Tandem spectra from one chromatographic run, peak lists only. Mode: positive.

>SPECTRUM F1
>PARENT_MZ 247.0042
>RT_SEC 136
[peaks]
peak(90.9026, 197)
peak(97.0008, 85)
peak(108.9133, 107)
peak(109.9764, 109)
peak(124.9996, 264)
peak(125.9722, 85)
peak(140.9950, 246)
peak(143.0116, 514)
peak(143.9833, 343)
peak(153.8925, 376)
peak(159.0066, 999)
peak(168.9180, 515)
peak(168.9915, 215)
peak(171.9028, 421)
peak(186.9281, 714)
peak(187.0021, 782)
peak(189.9144, 215)
peak(204.9383, 102)

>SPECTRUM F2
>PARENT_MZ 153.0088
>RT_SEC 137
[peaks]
peak(78.9956, 330)
peak(88.9924, 109)
peak(97.0074, 999)
peak(101.0117, 155)
peak(104.9918, 102)
peak(108.9906, 168)
peak(109.0112, 57)
peak(110.0187, 193)
peak(115.0193, 124)
peak(118.0161, 157)
peak(122.9692, 56)
peak(123.0084, 103)
peak(124.9963, 78)
peak(132.0125, 61)
peak(138.9986, 110)
peak(140.9815, 239)
peak(141.0141, 150)
peak(141.9866, 57)

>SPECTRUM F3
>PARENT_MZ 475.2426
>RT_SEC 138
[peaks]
peak(70.0646, 231)
peak(116.0710, 94)
peak(201.1486, 45)
peak(229.0746, 43)
peak(230.0834, 193)
peak(258.1557, 60)
peak(284.1674, 53)
peak(300.1594, 310)
peak(328.1556, 167)
peak(342.1656, 57)
peak(360.1827, 999)
peak(361.1841, 191)
peak(475.2472, 599)

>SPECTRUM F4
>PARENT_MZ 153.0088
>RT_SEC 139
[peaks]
peak(78.9951, 510)
peak(79.0205, 123)
peak(88.9895, 147)
peak(90.9459, 107)
peak(97.0065, 999)
peak(101.0121, 267)
peak(104.9960, 317)
peak(106.9746, 147)
peak(108.9888, 277)
peak(109.0110, 172)
peak(110.0193, 642)
peak(123.0080, 471)
peak(132.0118, 185)
peak(139.0010, 330)
peak(140.9797, 731)
peak(141.0162, 568)
peak(141.9830, 162)
peak(142.9922, 143)

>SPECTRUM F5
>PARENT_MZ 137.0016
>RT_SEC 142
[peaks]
peak(76.9948, 57)
peak(77.9873, 287)
peak(86.0034, 458)
peak(86.9923, 843)
peak(90.9451, 62)
peak(95.0084, 999)
peak(95.9985, 638)
peak(97.0049, 70)
peak(104.0137, 553)
peak(106.9979, 78)
peak(107.9940, 46)
peak(116.0056, 238)
peak(125.0117, 55)

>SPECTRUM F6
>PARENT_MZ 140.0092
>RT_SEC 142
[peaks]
peak(71.9785, 88)
peak(78.9938, 493)
peak(80.9946, 213)
peak(88.9929, 96)
peak(90.9863, 51)
peak(97.0068, 999)
peak(99.0042, 389)
peak(110.0085, 117)
peak(111.0008, 48)
peak(119.0120, 249)
peak(122.9474, 77)
peak(124.9634, 157)
peak(125.9492, 50)
peak(125.9734, 112)
peak(127.0078, 74)

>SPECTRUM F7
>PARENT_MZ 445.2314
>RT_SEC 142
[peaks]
peak(84.0793, 406)
peak(85.0822, 42)
peak(130.0661, 80)
peak(130.0852, 215)
peak(131.0838, 47)
peak(145.0840, 38)
peak(165.8690, 38)
peak(170.9547, 48)
peak(200.0697, 44)
peak(214.1554, 43)
peak(228.0643, 123)
peak(233.1389, 50)
peak(289.0071, 40)
peak(316.1534, 546)
peak(317.1578, 86)
peak(344.1438, 35)
peak(400.1947, 36)
peak(445.2344, 999)

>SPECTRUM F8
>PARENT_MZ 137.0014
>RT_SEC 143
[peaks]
peak(74.0097, 48)
peak(77.9863, 252)
peak(78.9848, 51)
peak(86.0036, 480)
peak(86.9928, 999)
peak(87.0615, 44)
peak(87.9982, 113)
peak(95.0087, 930)
peak(95.9993, 578)
peak(97.0006, 53)
peak(104.0131, 453)
peak(116.0038, 83)
peak(116.9916, 40)
peak(125.0107, 80)

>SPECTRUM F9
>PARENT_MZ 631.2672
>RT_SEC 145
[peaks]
peak(83.0477, 312)
peak(227.1004, 56)
peak(245.1023, 97)
peak(269.1138, 64)
peak(287.1210, 74)
peak(369.1656, 174)
peak(370.1670, 57)
peak(387.1772, 999)
peak(388.1812, 237)
peak(631.2699, 140)

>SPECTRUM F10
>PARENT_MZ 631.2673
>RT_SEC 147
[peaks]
peak(83.0485, 553)
peak(84.0498, 42)
peak(101.0576, 52)
peak(191.0777, 44)
peak(209.0885, 57)
peak(227.0965, 55)
peak(233.0888, 60)
peak(245.1012, 110)
peak(251.1056, 72)
peak(269.1121, 51)
peak(287.1254, 165)
peak(369.1649, 252)
peak(370.1698, 45)
peak(387.1777, 999)
peak(388.1824, 295)
peak(631.2746, 130)

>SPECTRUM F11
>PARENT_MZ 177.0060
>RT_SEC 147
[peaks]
peak(76.9983, 104)
peak(77.9866, 54)
peak(86.0023, 318)
peak(86.9951, 145)
peak(95.0086, 999)
peak(96.0059, 302)
peak(97.0021, 61)
peak(104.0141, 503)
peak(105.0105, 114)
peak(107.0011, 44)
peak(108.9953, 83)
peak(116.0053, 295)
peak(117.0020, 215)
peak(117.9973, 100)
peak(125.0105, 122)
peak(126.0079, 113)
peak(146.0072, 53)
peak(147.0050, 118)

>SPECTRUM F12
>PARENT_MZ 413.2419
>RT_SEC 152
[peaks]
peak(84.0799, 393)
peak(130.0844, 76)
peak(179.9596, 57)
peak(197.9692, 75)
peak(212.0779, 45)
peak(213.0774, 132)
peak(214.0867, 185)
peak(215.0921, 72)
peak(215.9826, 56)
peak(226.0839, 92)
peak(227.0934, 57)
peak(240.1011, 127)
peak(254.1175, 54)
peak(275.9876, 58)
peak(284.1646, 715)
peak(285.1707, 48)
peak(368.2205, 95)
peak(413.2438, 999)

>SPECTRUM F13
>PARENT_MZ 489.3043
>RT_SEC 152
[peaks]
peak(146.0951, 98)
peak(147.1031, 92)
peak(174.0905, 46)
peak(259.1803, 999)
peak(260.1838, 167)
peak(489.3088, 713)

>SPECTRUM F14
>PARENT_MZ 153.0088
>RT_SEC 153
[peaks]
peak(78.9955, 315)
peak(79.0175, 91)
peak(88.9919, 67)
peak(90.9476, 52)
peak(90.9786, 190)
peak(97.0069, 999)
peak(100.0054, 63)
peak(101.0106, 93)
peak(104.9591, 60)
peak(104.9929, 134)
peak(108.9911, 144)
peak(109.0120, 130)
peak(110.0185, 194)
peak(118.9909, 55)
peak(123.0047, 132)
peak(140.9803, 232)
peak(141.0168, 128)
peak(141.9750, 65)

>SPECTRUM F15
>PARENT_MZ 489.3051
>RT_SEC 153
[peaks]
peak(146.0968, 166)
peak(147.1018, 116)
peak(259.1795, 999)
peak(260.1835, 134)
peak(489.3071, 622)

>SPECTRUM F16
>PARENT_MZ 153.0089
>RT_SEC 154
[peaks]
peak(78.9965, 220)
peak(90.9514, 60)
peak(90.9776, 61)
peak(97.0066, 999)
peak(101.0126, 183)
peak(104.9955, 116)
peak(106.9743, 72)
peak(108.9896, 52)
peak(109.0094, 122)
peak(110.0173, 137)
peak(118.0152, 97)
peak(119.0163, 54)
peak(123.0079, 229)
peak(138.9999, 64)
peak(140.9795, 206)
peak(141.0129, 104)
peak(141.9856, 97)
peak(150.9624, 70)

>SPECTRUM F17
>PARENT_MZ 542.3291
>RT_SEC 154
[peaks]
peak(72.0805, 122)
peak(87.0433, 111)
peak(88.0760, 57)
peak(98.0955, 78)
peak(116.0710, 202)
peak(116.1062, 72)
peak(144.1019, 75)
peak(158.1174, 999)
peak(381.1984, 43)
peak(542.3337, 220)

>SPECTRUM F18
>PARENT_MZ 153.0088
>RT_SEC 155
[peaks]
peak(78.9974, 448)
peak(88.9909, 196)
peak(96.0563, 67)
peak(97.0066, 999)
peak(101.0127, 284)
peak(104.9941, 396)
peak(108.9874, 116)
peak(110.0188, 117)
peak(118.0175, 453)
peak(123.0081, 343)
peak(125.9957, 68)
peak(126.9985, 73)
peak(138.9950, 74)
peak(140.9426, 66)
peak(140.9797, 143)
peak(141.0156, 320)
peak(141.9804, 90)
peak(142.9909, 108)

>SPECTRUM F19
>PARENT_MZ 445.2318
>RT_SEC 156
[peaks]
peak(84.0549, 28)
peak(84.0796, 556)
peak(85.0837, 35)
peak(130.0862, 224)
peak(132.0807, 25)
peak(186.1292, 25)
peak(200.0698, 52)
peak(201.1505, 54)
peak(217.0762, 29)
peak(244.0953, 28)
peak(244.1651, 27)
peak(245.1289, 32)
peak(246.1446, 35)
peak(288.1577, 131)
peak(316.1545, 335)
peak(317.1532, 39)
peak(400.2163, 46)
peak(445.2332, 999)

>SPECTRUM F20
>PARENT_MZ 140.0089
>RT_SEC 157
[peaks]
peak(78.9961, 801)
peak(80.9921, 310)
peak(88.9881, 150)
peak(90.9903, 226)
peak(97.0072, 999)
peak(99.0038, 870)
peak(104.0143, 229)
peak(110.0076, 209)
peak(117.0111, 89)
peak(119.0144, 258)
peak(122.9612, 115)
peak(124.9619, 190)
peak(125.9744, 430)
peak(126.9808, 88)
peak(127.9664, 150)
peak(131.9944, 179)
peak(134.0159, 92)
peak(134.9618, 108)

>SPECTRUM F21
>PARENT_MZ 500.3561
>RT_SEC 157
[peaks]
peak(72.0799, 86)
peak(87.0438, 86)
peak(98.0963, 175)
peak(116.0694, 161)
peak(116.1059, 116)
peak(158.1173, 999)
peak(159.1193, 47)
peak(500.3555, 46)

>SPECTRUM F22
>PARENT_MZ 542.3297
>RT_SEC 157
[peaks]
peak(72.0790, 51)
peak(87.0436, 117)
peak(88.0743, 75)
peak(98.0960, 130)
peak(116.0695, 234)
peak(116.1069, 66)
peak(158.1170, 999)
peak(174.1118, 82)
peak(542.3284, 142)

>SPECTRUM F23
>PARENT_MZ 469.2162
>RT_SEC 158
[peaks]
peak(83.0490, 163)
peak(195.0205, 91)
peak(209.0952, 87)
peak(217.0275, 99)
peak(219.0294, 79)
peak(250.0651, 276)
peak(251.0671, 156)
peak(252.0619, 369)
peak(293.0824, 91)
peak(294.0879, 999)
peak(295.0918, 286)
peak(296.0862, 464)
peak(297.0746, 75)
peak(351.1522, 94)
peak(369.1635, 215)
peak(381.1691, 96)
peak(451.2050, 207)
peak(469.2216, 286)

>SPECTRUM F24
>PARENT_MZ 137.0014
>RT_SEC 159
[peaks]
peak(77.9872, 175)
peak(78.9925, 45)
peak(86.0032, 309)
peak(86.9926, 517)
peak(95.0082, 999)
peak(95.9976, 340)
peak(97.0030, 137)
peak(104.0141, 565)
peak(106.9976, 51)
peak(116.0051, 123)
peak(125.0089, 60)

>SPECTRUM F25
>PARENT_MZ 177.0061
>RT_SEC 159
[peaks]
peak(76.9967, 96)
peak(86.0031, 309)
peak(86.9965, 140)
peak(87.9986, 96)
peak(95.0084, 999)
peak(96.0049, 321)
peak(97.0024, 62)
peak(104.0135, 410)
peak(105.0108, 108)
peak(108.9944, 44)
peak(116.0047, 282)
peak(117.0032, 83)
peak(118.0003, 111)
peak(125.0099, 146)
peak(126.0062, 62)
peak(146.0077, 70)
peak(147.0050, 109)

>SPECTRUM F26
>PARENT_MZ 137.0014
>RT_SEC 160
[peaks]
peak(77.0004, 42)
peak(77.9848, 141)
peak(78.0198, 58)
peak(86.0039, 310)
peak(86.0787, 42)
peak(86.9928, 597)
peak(87.0999, 55)
peak(87.9281, 43)
peak(88.0079, 66)
peak(95.0086, 999)
peak(95.9974, 584)
peak(97.0018, 131)
peak(104.0126, 351)
peak(105.0058, 52)
peak(111.0091, 50)
peak(116.0051, 202)
peak(116.1130, 42)
peak(125.0121, 152)

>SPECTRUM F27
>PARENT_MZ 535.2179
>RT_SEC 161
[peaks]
peak(84.0799, 615)
peak(130.0846, 398)
peak(218.0356, 54)
peak(232.0505, 142)
peak(233.0534, 75)
peak(248.0508, 76)
peak(250.0477, 49)
peak(316.1054, 60)
peak(318.1253, 417)
peak(361.1374, 105)
peak(364.1244, 66)
peak(390.1297, 51)
peak(406.1396, 97)
peak(447.2057, 999)
peak(448.2098, 187)
peak(449.2071, 102)
peak(493.2176, 61)
peak(535.2225, 946)

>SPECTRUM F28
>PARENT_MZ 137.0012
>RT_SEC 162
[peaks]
peak(76.9954, 63)
peak(77.9872, 174)
peak(86.0023, 250)
peak(86.8954, 41)
peak(86.9927, 546)
peak(87.9274, 57)
peak(95.0078, 999)
peak(95.9977, 644)
peak(97.0036, 92)
peak(104.0133, 341)
peak(116.0055, 302)
peak(125.0097, 89)

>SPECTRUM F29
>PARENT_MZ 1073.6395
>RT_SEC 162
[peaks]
peak(504.3318, 108)
peak(548.3212, 999)
peak(549.3239, 254)
peak(550.3245, 48)

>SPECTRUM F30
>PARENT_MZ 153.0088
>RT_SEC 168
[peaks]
peak(74.9283, 59)
peak(78.9755, 52)
peak(78.9933, 161)
peak(88.9850, 44)
peak(97.0068, 999)
peak(97.0292, 88)
peak(101.0121, 98)
peak(108.9875, 77)
peak(109.0104, 101)
peak(110.0185, 203)
peak(118.0171, 49)
peak(122.9672, 189)
peak(123.0072, 274)
peak(136.9552, 67)
peak(140.9778, 40)
peak(141.9908, 48)

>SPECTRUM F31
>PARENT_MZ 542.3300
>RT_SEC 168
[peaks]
peak(109.0638, 147)
peak(109.1021, 119)
peak(113.0582, 291)
peak(113.0959, 116)
peak(121.1013, 160)
peak(123.0805, 341)
peak(137.0954, 298)
peak(147.1175, 159)
peak(149.0959, 155)
peak(151.1117, 201)
peak(158.1192, 144)
peak(165.0912, 270)
peak(193.1214, 199)
peak(205.1603, 117)
peak(333.2046, 139)
peak(335.2213, 235)
peak(526.3391, 320)
peak(542.3354, 999)

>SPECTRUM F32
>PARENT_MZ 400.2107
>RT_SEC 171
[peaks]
peak(178.0484, 67)
peak(214.0865, 132)
peak(216.0649, 501)
peak(217.0694, 61)
peak(242.0805, 57)
peak(243.0876, 54)
peak(244.0602, 150)
peak(258.1128, 125)
peak(268.0967, 59)
peak(284.1639, 130)
peak(287.1521, 468)
peak(288.1557, 71)
peak(312.1581, 205)
peak(313.1651, 56)
peak(315.1467, 69)
peak(330.1700, 999)
peak(331.1739, 121)
peak(400.2122, 688)

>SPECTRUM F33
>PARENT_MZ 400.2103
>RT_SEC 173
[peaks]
peak(213.0780, 53)
peak(214.0839, 66)
peak(216.0645, 327)
peak(227.0970, 38)
peak(230.0795, 38)
peak(241.0738, 45)
peak(244.0615, 151)
peak(258.1165, 45)
peak(268.0966, 56)
peak(284.1631, 61)
peak(287.1494, 258)
peak(288.1551, 44)
peak(312.1580, 172)
peak(315.1484, 55)
peak(316.1551, 86)
peak(330.1703, 682)
peak(331.1736, 65)
peak(400.2130, 999)

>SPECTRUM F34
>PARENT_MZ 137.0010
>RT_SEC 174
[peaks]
peak(74.9729, 40)
peak(76.9980, 138)
peak(77.9870, 569)
peak(81.9404, 43)
peak(81.9938, 42)
peak(86.0006, 135)
peak(86.9923, 999)
peak(87.0378, 59)
peak(87.9294, 63)
peak(87.9964, 99)
peak(95.0090, 880)
peak(95.9765, 70)
peak(95.9979, 967)
peak(100.0015, 67)
peak(104.0144, 828)
peak(106.9988, 68)
peak(118.9486, 60)
peak(125.0099, 289)

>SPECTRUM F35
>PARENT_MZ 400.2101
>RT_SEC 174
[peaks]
peak(85.0632, 31)
peak(143.0714, 23)
peak(144.0814, 44)
peak(169.0796, 32)
peak(175.0619, 23)
peak(200.1390, 22)
peak(213.0744, 24)
peak(216.0660, 88)
peak(242.0818, 32)
peak(244.1008, 23)
peak(258.1118, 29)
peak(287.1510, 88)
peak(312.1581, 76)
peak(316.1566, 104)
peak(317.1600, 34)
peak(330.1691, 97)
peak(331.1743, 24)
peak(400.2122, 999)

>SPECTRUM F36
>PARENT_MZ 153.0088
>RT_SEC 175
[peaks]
peak(78.9964, 398)
peak(88.9619, 102)
peak(92.9947, 96)
peak(97.0077, 999)
peak(104.9583, 145)
peak(104.9907, 182)
peak(106.9713, 149)
peak(110.0196, 573)
peak(114.0002, 98)
peak(114.9960, 112)
peak(118.0147, 96)
peak(122.9698, 187)
peak(123.0073, 217)
peak(123.9784, 128)
peak(124.0984, 133)
peak(126.9900, 99)
peak(140.9761, 239)
peak(141.0180, 177)

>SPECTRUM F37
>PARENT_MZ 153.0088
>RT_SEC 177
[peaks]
peak(78.9969, 627)
peak(79.0203, 171)
peak(90.9503, 134)
peak(90.9754, 118)
peak(97.0082, 999)
peak(101.0148, 287)
peak(104.9965, 410)
peak(106.9931, 168)
peak(108.9898, 199)
peak(110.0197, 134)
peak(118.0174, 198)
peak(118.9885, 204)
peak(122.9731, 177)
peak(123.0082, 411)
peak(132.9200, 167)
peak(140.9796, 268)
peak(141.0163, 256)
peak(141.9829, 233)

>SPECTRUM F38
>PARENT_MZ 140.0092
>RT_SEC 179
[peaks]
peak(80.9933, 146)
peak(88.9883, 136)
peak(92.9866, 149)
peak(97.0073, 999)
peak(97.9911, 210)
peak(99.0042, 592)
peak(104.9556, 180)
peak(106.9591, 180)
peak(110.0014, 241)
peak(111.0060, 212)
peak(111.9940, 147)
peak(122.9871, 187)
peak(124.9670, 126)
peak(127.0012, 192)
peak(127.9533, 137)

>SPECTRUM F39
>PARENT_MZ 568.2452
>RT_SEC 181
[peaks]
peak(95.0606, 90)
peak(126.0242, 68)
peak(127.0326, 46)
peak(154.1341, 80)
peak(185.0974, 202)
peak(269.1532, 161)
peak(283.1697, 124)
peak(311.1650, 165)
peak(339.1600, 116)
peak(421.1962, 40)
peak(465.1895, 116)
peak(524.2594, 999)
peak(525.2655, 332)
peak(526.2629, 52)
peak(568.2502, 313)

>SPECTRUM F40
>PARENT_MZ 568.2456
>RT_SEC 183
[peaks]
peak(95.0584, 59)
peak(126.0254, 60)
peak(185.0965, 224)
peak(186.1022, 71)
peak(269.1530, 178)
peak(270.1570, 51)
peak(283.1660, 130)
peak(311.1635, 197)
peak(312.1708, 53)
peak(339.1562, 134)
peak(421.1902, 57)
peak(447.2051, 78)
peak(465.1836, 113)
peak(481.1761, 67)
peak(524.2606, 999)
peak(525.2637, 342)
peak(535.2242, 55)
peak(568.2488, 257)

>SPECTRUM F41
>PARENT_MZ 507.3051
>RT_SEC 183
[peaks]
peak(72.0789, 269)
peak(114.0515, 247)
peak(120.0807, 339)
peak(131.0804, 192)
peak(133.0993, 274)
peak(136.0791, 202)
peak(157.0991, 221)
peak(158.1167, 350)
peak(159.0783, 271)
peak(199.1496, 236)
peak(220.1670, 279)
peak(227.1425, 227)
peak(247.1246, 506)
peak(275.1215, 485)
peak(403.2127, 185)
peak(489.2992, 396)
peak(490.3042, 251)
peak(507.3040, 999)

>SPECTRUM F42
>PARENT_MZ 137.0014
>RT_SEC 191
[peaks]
peak(77.9882, 275)
peak(86.0029, 271)
peak(86.9921, 615)
peak(95.0078, 999)
peak(95.9980, 221)
peak(97.0002, 55)
peak(104.0151, 304)
peak(105.0087, 51)
peak(116.0060, 100)
peak(125.0117, 81)

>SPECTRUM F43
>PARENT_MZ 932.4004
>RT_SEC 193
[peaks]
peak(147.0548, 40)
peak(213.1384, 826)
peak(214.1413, 115)
peak(230.0916, 217)
peak(241.1330, 999)
peak(242.1359, 127)
peak(442.2249, 64)
peak(445.1876, 75)
peak(470.2201, 870)
peak(471.2225, 240)
peak(488.2310, 163)
peak(489.2319, 43)

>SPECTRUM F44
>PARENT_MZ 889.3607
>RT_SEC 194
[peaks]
peak(147.0547, 263)
peak(185.0708, 40)
peak(199.0501, 204)
peak(241.1337, 54)
peak(253.1330, 105)
peak(445.1877, 999)
peak(446.1921, 246)
peak(470.2171, 46)

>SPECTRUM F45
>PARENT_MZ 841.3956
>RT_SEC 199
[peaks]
peak(120.0427, 64)
peak(130.0645, 85)
peak(147.0548, 211)
peak(156.0677, 42)
peak(158.0590, 89)
peak(186.0540, 45)
peak(199.0498, 90)
peak(243.1472, 45)
peak(271.1443, 45)
peak(285.1592, 368)
peak(286.1637, 57)
peak(331.1651, 49)
peak(477.2149, 999)
peak(478.2177, 225)

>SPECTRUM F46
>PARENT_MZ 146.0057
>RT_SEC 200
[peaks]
peak(70.9487, 175)
peak(72.9350, 196)
peak(86.9921, 497)
peak(87.9973, 308)
peak(88.9653, 232)
peak(89.9758, 190)
peak(90.9488, 279)
peak(95.0101, 930)
peak(95.9949, 365)
peak(104.0146, 393)
peak(106.9226, 168)
peak(109.9647, 171)
peak(116.9103, 508)
peak(116.9808, 393)
peak(118.9083, 298)
peak(123.9914, 298)
peak(124.9943, 168)
peak(134.9184, 999)

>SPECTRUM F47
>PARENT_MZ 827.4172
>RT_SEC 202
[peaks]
peak(120.0443, 79)
peak(130.0646, 115)
peak(147.0549, 266)
peak(156.0679, 60)
peak(158.0601, 108)
peak(169.0764, 45)
peak(199.0497, 80)
peak(271.1447, 68)
peak(285.1594, 445)
peak(286.1648, 66)
peak(331.1673, 48)
peak(477.2159, 999)
peak(478.2188, 255)

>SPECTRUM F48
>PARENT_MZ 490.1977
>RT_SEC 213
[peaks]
peak(101.0613, 71)
peak(174.0539, 65)
peak(232.0511, 90)
peak(245.0591, 150)
peak(246.0623, 43)
peak(250.0610, 44)
peak(258.0677, 48)
peak(268.0701, 86)
peak(302.1318, 128)
peak(361.1301, 64)
peak(401.1864, 55)
peak(402.1842, 999)
peak(403.1902, 214)
peak(404.1956, 148)
peak(405.1785, 55)
peak(448.1907, 89)
peak(490.1994, 330)

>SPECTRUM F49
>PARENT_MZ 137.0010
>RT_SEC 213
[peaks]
peak(77.9634, 73)
peak(77.9862, 575)
peak(86.0020, 206)
peak(86.9922, 718)
peak(87.9268, 87)
peak(87.9866, 54)
peak(95.0089, 813)
peak(95.9979, 999)
peak(96.9981, 218)
peak(99.9223, 44)
peak(104.0135, 434)
peak(107.0048, 108)
peak(108.0109, 43)
peak(116.0056, 226)
peak(124.9989, 44)

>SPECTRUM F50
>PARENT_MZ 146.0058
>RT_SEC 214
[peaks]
peak(86.0042, 99)
peak(86.9938, 245)
peak(87.9179, 72)
peak(89.9152, 91)
peak(90.9296, 102)
peak(90.9474, 512)
peak(92.9464, 75)
peak(95.0082, 999)
peak(96.0004, 230)
peak(104.0163, 421)
peak(112.1377, 97)
peak(116.9161, 100)
peak(117.9731, 95)
peak(118.9044, 72)
peak(118.9420, 80)
peak(128.0540, 87)
peak(134.9162, 127)
peak(136.9616, 100)

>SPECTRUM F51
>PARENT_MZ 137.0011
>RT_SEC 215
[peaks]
peak(70.8878, 57)
peak(76.9973, 106)
peak(77.9868, 428)
peak(85.8719, 68)
peak(86.0033, 359)
peak(86.9923, 661)
peak(95.0080, 999)
peak(95.9984, 810)
peak(96.9993, 92)
peak(98.9883, 56)
peak(99.0026, 51)
peak(102.0001, 46)
peak(104.0136, 366)
peak(109.0056, 41)
peak(116.0060, 296)
peak(125.0077, 60)

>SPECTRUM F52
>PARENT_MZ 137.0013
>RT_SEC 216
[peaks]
peak(76.9963, 50)
peak(77.9880, 216)
peak(78.0205, 50)
peak(83.8707, 43)
peak(86.0030, 254)
peak(86.9921, 999)
peak(87.9960, 221)
peak(95.0083, 871)
peak(95.1210, 53)
peak(95.9977, 839)
peak(99.0027, 41)
peak(104.0132, 728)
peak(116.0056, 158)

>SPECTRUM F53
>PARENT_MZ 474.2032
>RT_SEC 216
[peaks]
peak(85.0637, 46)
peak(245.0616, 49)
peak(302.1324, 110)
peak(386.1882, 999)
peak(387.1909, 185)
peak(388.1842, 53)
peak(389.1761, 65)
peak(432.1950, 81)
peak(474.2049, 337)

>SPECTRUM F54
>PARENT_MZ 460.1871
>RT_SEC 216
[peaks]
peak(71.0485, 67)
peak(232.0491, 48)
peak(245.0612, 67)
peak(302.1302, 228)
peak(304.1268, 50)
peak(372.1721, 999)
peak(373.1769, 181)
peak(374.1678, 69)
peak(375.1619, 79)
peak(418.1772, 100)
peak(460.1885, 346)

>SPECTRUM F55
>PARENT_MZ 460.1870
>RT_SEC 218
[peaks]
peak(71.0488, 69)
peak(232.0492, 54)
peak(258.0715, 43)
peak(302.1287, 183)
peak(303.1328, 43)
peak(372.1734, 999)
peak(373.1765, 114)
peak(374.1711, 73)
peak(375.1574, 53)
peak(418.1775, 105)
peak(460.1879, 310)

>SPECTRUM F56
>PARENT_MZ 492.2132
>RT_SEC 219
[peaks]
peak(85.0638, 61)
peak(232.0525, 66)
peak(245.0587, 104)
peak(302.1317, 148)
peak(360.1379, 43)
peak(386.1902, 315)
peak(387.1910, 57)
peak(388.1863, 48)
peak(389.1718, 42)
peak(404.1993, 999)
peak(405.2030, 200)
peak(406.1924, 109)
peak(450.2033, 69)
peak(492.2165, 396)

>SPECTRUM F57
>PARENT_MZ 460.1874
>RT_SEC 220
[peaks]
peak(71.0478, 58)
peak(232.0523, 48)
peak(258.0672, 43)
peak(302.1310, 225)
peak(372.1738, 999)
peak(373.1782, 155)
peak(374.1700, 74)
peak(375.1600, 76)
peak(418.1757, 89)
peak(460.1899, 331)

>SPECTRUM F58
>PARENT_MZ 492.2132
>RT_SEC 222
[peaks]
peak(232.0520, 86)
peak(245.0616, 105)
peak(302.1305, 131)
peak(386.1890, 299)
peak(387.1886, 56)
peak(388.1858, 56)
peak(404.1999, 999)
peak(405.2021, 185)
peak(406.1957, 76)
peak(407.1865, 45)
peak(450.2064, 68)
peak(492.2170, 377)

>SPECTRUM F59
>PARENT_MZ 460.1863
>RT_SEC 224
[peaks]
peak(71.0459, 85)
peak(231.0426, 46)
peak(232.0544, 65)
peak(244.0538, 44)
peak(245.0619, 59)
peak(302.1319, 215)
peak(372.1734, 999)
peak(373.1777, 168)
peak(374.1704, 97)
peak(375.1570, 71)
peak(418.1756, 97)
peak(460.1918, 233)

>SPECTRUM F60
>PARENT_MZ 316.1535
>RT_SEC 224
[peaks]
peak(84.9601, 101)
peak(106.9741, 235)
peak(131.0753, 365)
peak(144.0800, 281)
peak(171.0704, 106)
peak(188.0683, 93)
peak(196.9609, 131)
peak(200.0712, 108)
peak(200.1075, 112)
peak(201.1503, 690)
peak(203.0953, 141)
peak(229.8493, 153)
peak(239.0106, 99)
peak(244.0953, 107)
peak(246.0793, 217)
peak(288.1299, 105)
peak(288.1591, 342)
peak(316.1545, 999)

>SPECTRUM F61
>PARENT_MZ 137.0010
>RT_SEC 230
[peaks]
peak(74.9740, 54)
peak(76.9891, 77)
peak(77.0008, 113)
peak(77.9861, 301)
peak(78.0393, 47)
peak(86.9914, 774)
peak(87.0184, 67)
peak(87.9952, 58)
peak(95.0081, 999)
peak(95.9983, 627)
peak(96.9948, 56)
peak(102.9516, 84)
peak(104.0127, 81)
peak(107.9959, 86)
peak(108.0121, 53)
peak(109.9845, 53)
peak(116.0049, 172)
peak(125.0084, 85)

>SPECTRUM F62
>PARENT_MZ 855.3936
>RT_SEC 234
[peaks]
peak(123.0795, 75)
peak(151.1126, 100)
peak(242.1141, 73)
peak(422.2708, 68)
peak(452.2345, 386)
peak(453.2384, 118)
peak(454.2446, 76)
peak(480.2286, 103)
peak(709.3789, 66)
peak(715.4120, 83)
peak(723.4012, 226)
peak(724.3894, 95)
peak(751.3856, 360)
peak(752.3927, 97)
peak(811.4111, 999)
peak(812.4171, 385)
peak(813.4091, 227)
peak(855.3997, 816)

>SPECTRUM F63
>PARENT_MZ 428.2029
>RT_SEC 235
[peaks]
peak(109.0988, 59)
peak(218.0367, 58)
peak(232.0508, 56)
peak(286.0964, 44)
peak(300.1159, 56)
peak(314.1780, 55)
peak(348.1690, 53)
peak(384.1963, 999)
peak(384.6967, 414)
peak(385.1962, 331)
peak(385.6943, 165)
peak(386.1940, 73)
peak(386.6979, 49)
peak(389.2104, 125)
peak(407.1915, 98)
peak(407.7040, 55)
peak(408.2007, 79)
peak(428.2053, 183)

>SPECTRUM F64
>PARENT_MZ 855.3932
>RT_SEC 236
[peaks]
peak(97.0695, 95)
peak(105.0701, 110)
peak(123.0783, 88)
peak(151.1103, 160)
peak(268.1688, 117)
peak(314.1295, 112)
peak(452.2357, 584)
peak(453.2383, 160)
peak(480.2337, 241)
peak(540.2632, 140)
peak(723.3965, 127)
peak(751.3888, 353)
peak(752.3998, 163)
peak(783.4073, 93)
peak(811.4124, 955)
peak(812.4161, 386)
peak(813.4185, 226)
peak(855.3960, 999)

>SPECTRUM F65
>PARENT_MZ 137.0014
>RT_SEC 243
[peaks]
peak(76.9989, 130)
peak(77.9869, 159)
peak(79.0205, 40)
peak(80.0103, 77)
peak(86.9926, 495)
peak(87.0581, 69)
peak(87.9944, 69)
peak(95.0091, 999)
peak(95.9767, 44)
peak(95.9999, 553)
peak(102.9521, 57)
peak(104.0139, 517)
peak(116.0037, 62)
peak(125.0124, 187)

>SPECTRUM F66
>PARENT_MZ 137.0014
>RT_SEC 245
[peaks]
peak(76.9918, 144)
peak(77.9891, 197)
peak(78.0127, 289)
peak(80.0109, 183)
peak(86.0029, 322)
peak(86.9915, 999)
peak(92.0009, 130)
peak(95.0076, 400)
peak(95.9954, 336)
peak(104.0126, 549)
peak(107.0471, 99)
peak(116.0038, 487)
peak(118.9517, 121)
peak(119.0032, 80)

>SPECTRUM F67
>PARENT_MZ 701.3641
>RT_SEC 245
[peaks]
peak(197.1306, 33)
peak(321.1543, 38)
peak(339.1570, 88)
peak(353.1298, 62)
peak(353.1733, 820)
peak(354.1786, 131)
peak(357.1665, 67)
peak(367.1900, 43)
peak(371.1868, 599)
peak(372.1921, 75)
peak(701.3739, 999)

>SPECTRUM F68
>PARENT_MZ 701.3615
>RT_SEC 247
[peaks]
peak(125.0194, 77)
peak(143.0887, 72)
peak(159.0791, 59)
peak(187.1102, 48)
peak(265.1395, 87)
peak(302.1245, 45)
peak(327.1943, 41)
peak(339.1543, 225)
peak(353.1726, 999)
peak(354.1754, 123)
peak(369.1569, 60)
peak(371.1318, 54)
peak(371.1829, 752)
peak(372.1839, 195)
peak(515.3347, 41)
peak(659.8355, 48)
peak(701.3677, 898)

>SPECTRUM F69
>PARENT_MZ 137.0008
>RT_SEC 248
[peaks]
peak(74.9750, 150)
peak(76.9971, 226)
peak(77.1076, 336)
peak(77.9882, 722)
peak(86.0118, 376)
peak(86.9682, 241)
peak(86.9940, 635)
peak(87.9940, 316)
peak(94.9722, 204)
peak(95.0107, 249)
peak(95.9981, 999)
peak(97.0045, 225)
peak(104.0143, 795)
peak(104.9837, 97)
peak(109.9899, 279)
peak(116.0065, 215)
peak(116.0984, 241)
peak(125.0139, 185)

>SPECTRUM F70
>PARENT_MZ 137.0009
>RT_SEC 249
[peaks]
peak(76.9972, 368)
peak(77.9522, 117)
peak(85.8929, 58)
peak(86.9918, 496)
peak(95.0088, 999)
peak(95.9988, 794)
peak(100.9832, 136)
peak(104.0126, 445)
peak(120.9386, 90)
peak(129.0035, 43)

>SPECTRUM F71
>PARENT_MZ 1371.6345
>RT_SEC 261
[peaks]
peak(575.2845, 118)
peak(697.3206, 999)
peak(698.3239, 312)
peak(699.3309, 63)

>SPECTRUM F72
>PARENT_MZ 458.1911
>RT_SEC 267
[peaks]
peak(218.0334, 209)
peak(219.0471, 202)
peak(231.0373, 193)
peak(232.0510, 249)
peak(314.1275, 135)
peak(321.1104, 132)
peak(338.1349, 137)
peak(370.1725, 999)
peak(370.6806, 695)
peak(371.1787, 667)
peak(371.6783, 466)
peak(372.1801, 223)
peak(375.1879, 182)
peak(395.6719, 134)
peak(413.7038, 224)
peak(414.1920, 480)
peak(414.6827, 133)
peak(415.1826, 275)

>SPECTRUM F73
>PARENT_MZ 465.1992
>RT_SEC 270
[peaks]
peak(244.0504, 83)
peak(258.0667, 82)
peak(272.0832, 116)
peak(377.1833, 999)
peak(377.6857, 461)
peak(378.1846, 465)
peak(378.6808, 240)
peak(379.1805, 108)
peak(382.1982, 138)
peak(392.1860, 82)
peak(400.1869, 259)
peak(400.6888, 117)
peak(401.1867, 121)
peak(421.1923, 373)
peak(421.6966, 129)
peak(422.1906, 166)
peak(422.6925, 88)
peak(465.1990, 116)

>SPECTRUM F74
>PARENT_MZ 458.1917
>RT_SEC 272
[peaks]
peak(220.1182, 405)
peak(234.0721, 203)
peak(244.0500, 364)
peak(273.0588, 226)
peak(286.0952, 189)
peak(370.1793, 999)
peak(370.6772, 899)
peak(371.1751, 405)
peak(371.6712, 766)
peak(382.1558, 188)
peak(384.6836, 181)
peak(393.1792, 553)
peak(393.6806, 349)
peak(394.1787, 480)
peak(414.1822, 599)
peak(415.1933, 245)
peak(415.6838, 194)
peak(438.1865, 212)

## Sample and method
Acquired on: Maxis II HD Bruker q-TOF
Study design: A library of pure natural product standards isolated from various species was analyzed by untargeted LC-MS/MS in positive ion mode to build spectral libraries. of 96-well plates were pooled by column, and blank runs are included.
This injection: run type: standard
Study: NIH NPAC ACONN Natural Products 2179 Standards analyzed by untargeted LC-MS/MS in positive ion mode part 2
